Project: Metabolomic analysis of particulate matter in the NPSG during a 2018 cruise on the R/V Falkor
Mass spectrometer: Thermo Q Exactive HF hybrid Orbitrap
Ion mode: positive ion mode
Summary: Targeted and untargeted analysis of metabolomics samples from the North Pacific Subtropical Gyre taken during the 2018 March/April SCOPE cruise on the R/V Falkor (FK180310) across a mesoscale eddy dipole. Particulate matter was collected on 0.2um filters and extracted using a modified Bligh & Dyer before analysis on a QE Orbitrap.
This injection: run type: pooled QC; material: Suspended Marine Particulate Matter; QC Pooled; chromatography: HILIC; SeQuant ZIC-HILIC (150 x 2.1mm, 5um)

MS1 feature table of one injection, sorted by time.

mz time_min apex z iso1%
336.326 5.23 7.8e4 - -
157.170 5.23 7.6e4 - -
332.243 5.23 6.4e4 - -
199.181 5.23 6.4e4 - -
315.142 5.23 5.3e4 - -
152.082 5.25 7.2e4 - -
157.134 5.25 5.5e4 - -
227.315 5.25 4.5e4 - -
350.254 5.26 5.6e4 - -
290.160 5.28 3.2e5 - -
318.900 5.28 2.8e5 - -
329.157 5.28 2.8e5 - -
110.072 5.28 2.2e5 - -
341.158 5.28 1.9e5 - -
208.939 5.28 1.5e5 - -
267.159 5.28 1.5e5 - -
313.996 5.28 1.4e5 - -
140.082 5.28 1.4e5 - -
297.169 5.28 1.2e5 - -
102.034 5.28 1.2e5 - -
380.901 5.28 1.1e5 - -
122.071 5.28 1.1e5 - -
402.883 5.28 1.1e5 - -
78.956 5.28 1.1e5 - -
266.223 5.28 1.0e5 - -
325.201 5.28 8.7e4 - -
167.154 5.28 7.9e4 - -
244.191 5.28 7.6e4 - -
309.169 5.28 7.6e4 - -
374.254 5.28 7.4e4 - -
530.816 5.28 7.1e4 - -
101.108 5.28 7.0e4 - -
446.847 5.28 6.7e4 - -
365.236 5.28 6.6e4 - -
159.117 5.28 6.6e4 - -
367.173 5.28 6.3e4 - -
221.117 5.28 6.2e4 - -
335.978 5.28 6.1e4 - -
227.090 5.28 6.0e4 - -
319.195 5.28 5.9e4 - -
289.165 5.28 5.8e4 - -
363.220 5.28 5.3e4 - -
105.045 5.28 5.3e4 - -
383.205 5.29 8.1e4 - -
225.123 5.29 7.8e4 - -
214.108 5.29 5.2e4 - -
300.181 5.31 7.3e4 - -
288.217 5.31 5.3e4 - -
434.239 5.32 7.9e4 - -
357.191 5.32 7.6e4 - -
169.122 5.34 1.1e5 - -
134.033 5.34 9.8e4 - -
202.108 5.34 5.3e4 - -
119.053 5.35 1.2e5 - -
269.175 5.35 9.5e4 - -
216.123 5.35 5.5e4 - -
268.154 5.35 5.1e4 - -
184.064 5.37 3.3e5 - -
182.118 5.37 7.3e4 - -
184.105 5.38 5.9e4 - -
174.113 5.40 1.8e5 - -
116.052 5.40 1.7e5 - -
306.155 5.40 1.1e5 - -
422.239 5.40 7.6e4 - -
322.222 5.40 6.0e4 - -
101.060 5.41 3.2e5 - -
141.091 5.41 3.0e5 - -
276.196 5.41 2.3e5 - -
322.186 5.41 2.2e5 - -
195.138 5.41 2.2e5 - -
243.123 5.41 1.8e5 - -
244.155 5.41 1.3e5 - -
197.154 5.41 1.1e5 - -
253.180 5.41 7.9e4 - -
233.089 5.41 7.2e4 - -
153.127 5.41 6.8e4 - -
432.259 5.41 6.8e4 - -
228.131 5.41 6.7e4 - -
410.275 5.41 6.1e4 - -
142.123 5.41 5.2e4 - -
213.112 5.43 1.6e5 - -
321.210 5.43 6.0e4 - -
99.081 5.45 1.7e5 - -
129.091 5.45 1.1e5 - -
374.217 5.45 1.0e5 - -
281.138 5.45 7.0e4 - -
130.050 5.45 6.6e4 - -
368.228 5.45 6.6e4 - -
117.103 5.45 6.2e4 - -
127.112 5.45 4.7e4 - -
402.249 5.46 8.1e4 - -
246.134 5.46 7.3e4 - -
83.050 5.46 6.5e4 - -
173.117 5.46 6.5e4 - -
139.086 5.46 6.2e4 - -
464.286 5.46 5.7e4 - -
256.080 5.48 9.8e4 - -
165.988 5.48 6.2e4 - -
106.087 5.49 2.5e5 - -
119.992 5.49 8.4e4 - -
106.066 5.49 6.0e4 - -
183.113 5.49 5.6e4 - -
140.107 5.51 5.8e4 - -
155.107 5.52 3.0e5 - -
274.165 5.52 1.8e5 - -
230.139 5.52 1.5e5 - -
280.264 5.52 1.0e5 - -
187.144 5.52 7.3e4 - -
182.067 5.52 7.1e4 - -
91.095 5.52 6.2e4 - -
273.170 5.52 6.0e4 - -
295.190 5.52 5.8e4 - -
215.128 5.54 2.3e5 - -
209.117 5.54 1.5e5 - -
301.165 5.54 1.2e5 - -
161.096 5.54 9.5e4 - -
251.164 5.54 8.0e4 - -
318.155 5.54 7.4e4 - -
81.071 5.55 1.0e5 - -
229.107 5.55 7.9e4 - -
335.978 5.55 5.1e4 - -
93.070 5.57 1.8e5 - -
183.016 5.57 1.5e5 - -
341.196 5.57 1.0e5 - -
113.096 5.57 7.3e4 - -
271.190 5.57 7.2e4 - -
191.107 5.57 6.0e4 - -
113.071 5.57 5.5e4 - -
338.181 5.57 5.4e4 - -
292.176 5.58 2.5e5 - -
302.160 5.58 1.2e5 - -
301.126 5.58 8.7e4 - -
337.205 5.58 8.6e4 - -
315.143 5.58 7.5e4 - -
161.999 5.58 7.3e4 - -
202.108 5.58 7.2e4 - -
202.994 5.58 6.6e4 - -
194.085 5.58 6.4e4 - -
108.081 5.58 6.0e4 - -
285.030 5.58 5.7e4 - -
427.231 5.58 5.6e4 - -
171.102 5.60 3.2e5 - -
392.228 5.60 2.2e5 - -
241.144 5.60 1.9e5 - -
271.115 5.60 1.8e5 - -
327.179 5.60 1.4e5 - -
271.154 5.60 1.4e5 - -
320.171 5.60 1.3e5 - -
210.160 5.60 1.3e5 - -
387.200 5.60 9.0e4 - -
266.160 5.60 8.7e4 - -
85.065 5.60 8.4e4 - -
313.126 5.60 7.2e4 - -
365.236 5.60 7.2e4 - -
203.092 5.60 7.1e4 - -
283.283 5.60 6.9e4 - -
137.107 5.60 6.9e4 - -
331.175 5.60 6.0e4 - -
330.228 5.60 6.0e4 - -
359.206 5.60 5.7e4 - -
388.270 5.60 5.2e4 - -
248.149 5.61 3.0e5 - -
179.107 5.61 2.8e5 - -
380.228 5.61 2.6e5 - -
225.112 5.61 1.7e5 - -
255.122 5.61 1.6e5 - -
273.133 5.61 9.8e4 - -
151.148 5.61 9.3e4 - -
128.071 5.61 9.1e4 - -
272.149 5.61 8.6e4 - -
299.185 5.61 8.2e4 - -
242.150 5.61 8.0e4 - -
240.123 5.61 7.4e4 - -
209.043 5.61 7.3e4 - -
289.165 5.61 7.3e4 - -
137.060 5.61 6.6e4 - -
336.326 5.61 6.5e4 - -
443.226 5.61 6.4e4 - -
259.154 5.61 5.9e4 - -
315.180 5.63 1.1e5 - -
397.184 5.63 5.9e4 - -
123.117 5.64 2.3e5 - -
308.170 5.64 1.9e5 - -
170.089 5.64 1.1e5 - -
241.155 5.64 1.0e5 - -
261.133 5.64 7.4e4 - -
175.112 5.64 6.8e4 - -
424.254 5.64 6.8e4 - -
182.154 5.64 5.5e4 - -
111.067 5.64 4.9e4 - -
278.160 5.66 3.3e5 - -
139.112 5.66 2.6e5 - -
378.212 5.66 2.4e5 - -
276.144 5.66 2.1e5 - -
193.123 5.66 2.1e5 - -
151.112 5.66 1.7e5 - -
299.148 5.66 1.3e5 - -
297.131 5.66 1.3e5 - -
285.170 5.66 1.3e5 - -
86.097 5.66 1.2e5 - -
352.197 5.66 1.1e5 - -
311.185 5.66 1.1e5 - -
316.176 5.66 1.1e5 - -
390.212 5.66 1.1e5 - -
258.134 5.66 1.0e5 - -
275.149 5.66 1.0e5 - -
404.228 5.66 9.3e4 - -
376.197 5.66 9.2e4 - -
410.239 5.66 9.2e4 - -
199.133 5.66 9.0e4 - -
163.112 5.66 8.6e4 - -
332.170 5.66 8.5e4 - -
237.111 5.66 8.5e4 - -
231.123 5.66 7.8e4 - -
227.316 5.66 7.8e4 - -
388.233 5.66 7.7e4 - -
358.222 5.66 7.6e4 - -
212.936 5.66 6.8e4 - -
381.189 5.66 6.2e4 - -
362.254 5.66 6.1e4 - -
147.080 5.66 5.7e4 - -
256.155 5.66 5.7e4 - -
299.110 5.66 5.2e4 - -
133.099 5.67 3.0e5 - -
118.418 5.67 2.1e5 - -
253.143 5.67 1.5e5 - -
152.057 5.67 1.0e5 - -
209.154 5.67 8.8e4 - -
357.152 5.67 7.8e4 - -
177.091 5.67 7.5e4 - -
268.155 5.67 6.9e4 - -
226.107 5.67 6.4e4 - -
117.756 5.69 2.4e5 - -
118.181 5.69 1.3e5 - -
366.213 5.69 1.3e5 - -
149.096 5.69 1.2e5 - -
98.061 5.69 7.9e4 - -
226.144 5.69 7.4e4 - -
307.195 5.69 6.9e4 - -
153.102 5.69 6.7e4 - -
83.086 5.69 6.3e4 - -
321.210 5.69 5.9e4 - -
446.847 5.69 5.4e4 - -
118.154 5.70 1.6e5 - -
283.154 5.70 1.5e5 - -
237.148 5.70 1.3e5 - -
117.993 5.70 9.7e4 - -
118.018 5.70 8.4e4 - -
355.174 5.70 8.3e4 - -
152.082 5.70 5.9e4 - -
83.050 5.70 5.8e4 - -
176.139 5.72 3.2e5 - -
124.084 5.72 2.4e5 - -
197.117 5.72 2.2e5 - -
229.144 5.72 1.8e5 - -
250.129 5.72 1.3e5 - -
364.197 5.72 1.2e5 - -
382.244 5.72 1.2e5 - -
235.165 5.72 1.1e5 - -
126.105 5.72 9.8e4 - -
374.254 5.72 9.2e4 - -
247.167 5.72 8.8e4 - -
398.994 5.72 8.0e4 - -
101.080 5.72 7.6e4 - -
153.127 5.72 7.5e4 - -
317.159 5.72 7.5e4 - -
222.149 5.72 6.9e4 - -
350.254 5.72 6.4e4 - -
123.103 5.73 2.1e5 - -
257.138 5.73 1.5e5 - -
260.150 5.73 1.5e5 - -
87.094 5.73 1.4e5 - -
408.223 5.73 1.1e5 - -
112.084 5.73 8.8e4 - -
385.221 5.73 7.5e4 - -
448.254 5.73 6.8e4 - -
309.168 5.73 5.2e4 - -
233.915 5.75 2.4e5 - -
91.030 5.75 1.2e5 - -
211.095 5.75 1.1e5 - -
259.118 5.75 7.9e4 - -
381.230 5.75 7.7e4 - -
368.228 5.75 7.0e4 - -
203.092 5.75 6.3e4 - -
283.283 5.75 6.0e4 - -
182.118 5.75 5.0e4 - -
235.913 5.76 2.2e5 - -
147.117 5.76 1.0e5 - -
350.181 5.76 9.7e4 - -
167.143 5.76 8.7e4 - -
239.164 5.76 8.0e4 - -
207.102 5.76 7.1e4 - -
410.275 5.76 7.0e4 - -
183.113 5.76 6.1e4 - -
367.173 5.76 6.0e4 - -
102.056 5.78 7.3e4 - -
149.133 5.78 6.2e4 - -
96.089 5.78 5.7e4 - -
339.180 5.78 5.7e4 - -
71.050 5.78 5.5e4 - -
319.195 5.79 7.3e4 - -
93.041 5.79 6.8e4 - -
397.184 5.79 5.2e4 - -
225.149 5.81 9.4e4 - -
165.128 5.81 9.2e4 - -
434.275 5.81 8.6e4 - -
180.061 5.81 6.9e4 - -
354.212 5.81 5.0e4 - -
163.075 5.84 9.8e4 - -
271.191 5.84 7.1e4 - -
207.138 5.84 7.0e4 - -
232.118 5.84 6.3e4 - -
213.149 5.86 1.4e5 - -
381.189 5.86 6.3e4 - -
140.107 5.86 5.7e4 - -
125.060 5.87 2.8e5 - -
105.070 5.87 1.8e5 - -
167.071 5.87 1.5e5 - -
215.164 5.87 1.2e5 - -
121.065 5.87 1.1e5 - -
450.270 5.87 9.8e4 - -
185.154 5.87 8.7e4 - -
246.134 5.87 8.1e4 - -
179.143 5.87 8.1e4 - -
363.221 5.87 7.5e4 - -
278.196 5.87 6.2e4 - -
530.817 5.87 5.9e4 - -
365.237 5.87 5.8e4 - -
464.286 5.87 5.4e4 - -
264.181 5.89 9.0e4 - -
155.054 5.89 8.0e4 - -
269.088 5.89 7.8e4 - -
295.190 5.89 6.0e4 - -
161.133 5.89 5.7e4 - -
240.123 5.89 5.7e4 - -
130.050 5.90 7.2e4 - -
167.118 5.90 5.7e4 - -
150.059 5.93 7.2e4 - -
335.190 5.93 6.8e4 - -
221.154 5.93 5.8e4 - -
291.070 5.95 2.1e5 - -
164.057 5.95 8.3e4 - -
245.139 5.95 8.0e4 - -
113.096 5.95 7.1e4 - -
283.283 5.95 7.0e4 - -
318.155 5.95 6.9e4 - -
110.060 5.96 1.3e5 - -
222.134 5.96 9.2e4 - -
226.108 5.96 6.8e4 - -
223.096 5.96 5.1e4 - -
159.117 5.96 4.8e4 - -
330.228 5.96 4.2e4 - -
119.086 5.98 1.7e5 - -
227.212 5.98 8.4e4 - -
167.154 5.98 7.2e4 - -
300.181 5.98 6.8e4 - -
239.089 5.98 6.2e4 - -
141.055 5.98 5.8e4 - -
136.051 5.99 1.9e5 - -
138.137 5.99 5.5e4 - -
139.143 6.04 1.8e5 - -
221.117 6.04 6.7e4 - -
143.107 6.04 5.2e4 - -
149.060 6.04 4.6e4 - -
93.138 6.07 6.1e4 - -
310.186 6.07 5.1e4 - -
101.108 6.07 4.6e4 - -
322.222 6.08 5.6e4 - -
141.031 6.10 1.3e5 - -
111.067 6.10 5.6e4 - -
151.075 6.12 1.1e5 - -
133.102 6.12 7.9e4 - -
172.133 6.12 6.7e4 - -
381.231 6.12 5.4e4 - -
362.254 6.12 5.1e4 - -
161.100 6.13 1.1e5 - -
383.205 6.13 6.7e4 - -
152.082 6.13 6.0e4 - -
117.103 6.13 5.3e4 - -
151.035 6.13 5.0e4 - -
83.050 6.16 6.8e4 - -
191.089 6.16 5.4e4 - -
111.044 6.18 1.6e5 - -
188.071 6.18 8.3e4 - -
98.069 6.18 7.9e4 - -
228.131 6.18 6.4e4 - -
237.111 6.18 6.3e4 - -
363.221 6.18 5.6e4 - -
214.108 6.18 5.3e4 - -
448.291 6.18 4.3e4 - -
234.134 6.19 2.1e5 - -
199.097 6.19 1.8e5 - -
157.086 6.19 1.8e5 - -
176.092 6.19 1.5e5 - -
205.090 6.19 8.8e4 - -
205.097 6.19 7.0e4 - -
307.195 6.19 5.5e4 - -
284.149 6.19 5.2e4 - -
161.133 6.19 5.2e4 - -
83.086 6.19 4.9e4 - -
